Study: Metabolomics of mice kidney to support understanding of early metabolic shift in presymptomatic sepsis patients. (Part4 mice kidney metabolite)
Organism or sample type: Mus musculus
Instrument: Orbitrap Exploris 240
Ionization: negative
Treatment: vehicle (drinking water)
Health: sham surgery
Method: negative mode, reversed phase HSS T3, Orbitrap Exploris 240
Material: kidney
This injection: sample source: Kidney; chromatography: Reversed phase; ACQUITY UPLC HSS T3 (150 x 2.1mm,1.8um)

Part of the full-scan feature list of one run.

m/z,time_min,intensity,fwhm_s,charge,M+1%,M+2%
615.194,8.83,6.6e4,5,-,-,-
649.132,8.83,5.9e4,5,-,-,-
189.940,8.83,5.6e4,6,-,-,-
693.210,8.84,2.5e5,6,1,29,39
615.268,8.84,2.4e5,6,-,-,-
559.176,8.84,2.3e5,5,1,37,-
624.215,8.84,2.2e5,6,-,-,-
118.993,8.84,2.1e5,7,-,-,-
394.152,8.84,1.8e5,3,-,-,-
627.150,8.84,8.1e4,4,-,-,-
793.134,8.84,6.7e4,5,-,-,-
393.250,8.85,1.2e5,3,-,-,-
377.162,8.85,1.1e5,3,-,-,-
683.255,8.85,1.1e5,6,-,-,-
300.920,8.85,1.1e5,11,-,-,-
445.149,8.85,1.0e5,3,-,-,-
573.218,8.85,7.4e4,6,-,-,-
446.161,8.86,1.2e5,4,-,-,-
436.132,8.86,1.2e5,3,-,-,-
300.067,8.86,9.2e4,3,-,-,-
275.906,8.88,4.0e4,3,-,-,-
285.853,8.89,4.0e4,13,-,-,-
257.919,8.89,3.8e4,14,-,-,-
178.960,8.90,3.8e4,6,-,-,-
223.901,8.92,1.1e5,10,-,-,-
297.864,8.92,5.7e4,10,-,-,-
201.957,8.92,4.7e4,11,-,-,-
600.008,8.94,7.9e4,3,-,-,-
413.195,8.94,4.7e4,7,-,-,-
219.833,8.94,4.3e4,9,-,-,-
379.156,8.95,3.1e5,5,1,19,-
544.997,8.95,1.3e5,3,-,-,-
447.144,8.95,1.1e5,6,-,-,-
129.976,8.95,8.1e4,7,-,-,-
525.087,8.95,8.1e4,5,-,-,-
457.099,8.95,7.6e4,6,-,-,-
530.024,8.95,6.3e4,3,-,-,-
126.874,8.95,4.6e4,13,-,-,-
396.146,8.96,1.0e5,6,-,-,-
593.074,8.96,6.1e4,5,-,-,-
515.131,8.96,5.7e4,9,-,-,-
661.062,8.96,5.5e4,6,-,-,-
219.846,8.96,4.9e4,8,-,-,-
202.929,8.96,3.9e4,42,-,-,-
534.781,8.97,4.8e4,26,-,-,-
350.858,8.97,4.7e4,9,-,-,-
230.869,8.97,4.5e4,10,-,-,-
622.761,8.97,4.3e4,7,-,-,-
178.911,8.98,3.9e4,29,-,-,-
146.884,9.00,3.9e4,10,-,-,-
171.886,9.01,3.9e4,12,-,-,-
175.962,9.02,5.7e4,18,-,-,-
598.854,9.02,4.5e4,18,-,-,-
421.188,9.05,7.9e4,3,-,-,-
180.879,9.05,5.1e4,31,-,-,-
408.101,9.06,2.1e5,3,-,-,-
398.072,9.06,1.4e5,3,-,-,-
418.130,9.06,1.2e5,3,-,-,-
223.901,9.06,9.7e4,9,-,-,-
400.069,9.06,7.2e4,3,-,-,-
410.098,9.06,5.9e4,3,-,-,-
421.078,9.06,5.1e4,3,-,-,-
87.925,9.06,4.7e4,20,-,-,-
492.166,9.06,4.4e4,3,-,-,-
482.138,9.08,1.2e5,5,-,-,-
463.151,9.08,5.2e4,4,-,-,-
285.940,9.08,4.5e4,6,-,-,-
455.188,9.08,4.0e4,8,-,-,-
495.115,9.09,2.8e5,4,1,22,34
459.139,9.09,2.3e5,4,1,23,-
514.149,9.09,1.5e5,4,-,-,-
550.125,9.09,8.3e4,3,-,-,-
508.086,9.09,7.3e4,3,-,-,-
476.103,9.09,5.8e4,3,-,-,-
383.221,9.09,5.5e4,3,-,-,-
510.083,9.09,5.3e4,4,-,-,-
470.113,9.09,4.3e4,4,-,-,-
220.896,9.09,4.1e4,12,-,-,-
582.136,9.09,4.1e4,3,-,-,-
480.140,9.09,3.9e4,3,-,-,-
384.874,9.09,3.9e4,7,-,-,-
484.135,9.09,3.9e4,4,-,-,-
367.906,9.10,1.1e5,40,-,-,-
312.836,9.11,1.4e5,3,-,-,-
116.921,9.11,5.4e4,31,-,-,-
294.954,9.11,5.3e4,35,-,-,-
135.895,9.12,4.7e4,26,-,-,-
544.819,9.13,4.9e4,24,-,-,-
290.890,9.13,4.0e4,14,-,-,-
443.332,9.14,3.1e5,4,1,28,-
532.220,9.14,1.7e5,3,-,-,-
542.249,9.14,1.4e5,3,1,28,-
522.192,9.14,6.8e4,4,-,-,-
524.188,9.14,6.2e4,3,-,-,-
555.226,9.14,4.1e4,3,-,-,-
223.901,9.15,1.0e5,3,-,-,-
153.900,9.15,6.8e4,47,-,-,-
478.777,9.15,4.6e4,62,-,-,-
248.922,9.15,4.5e4,16,-,-,-
489.214,9.17,1.8e5,4,-,-,-
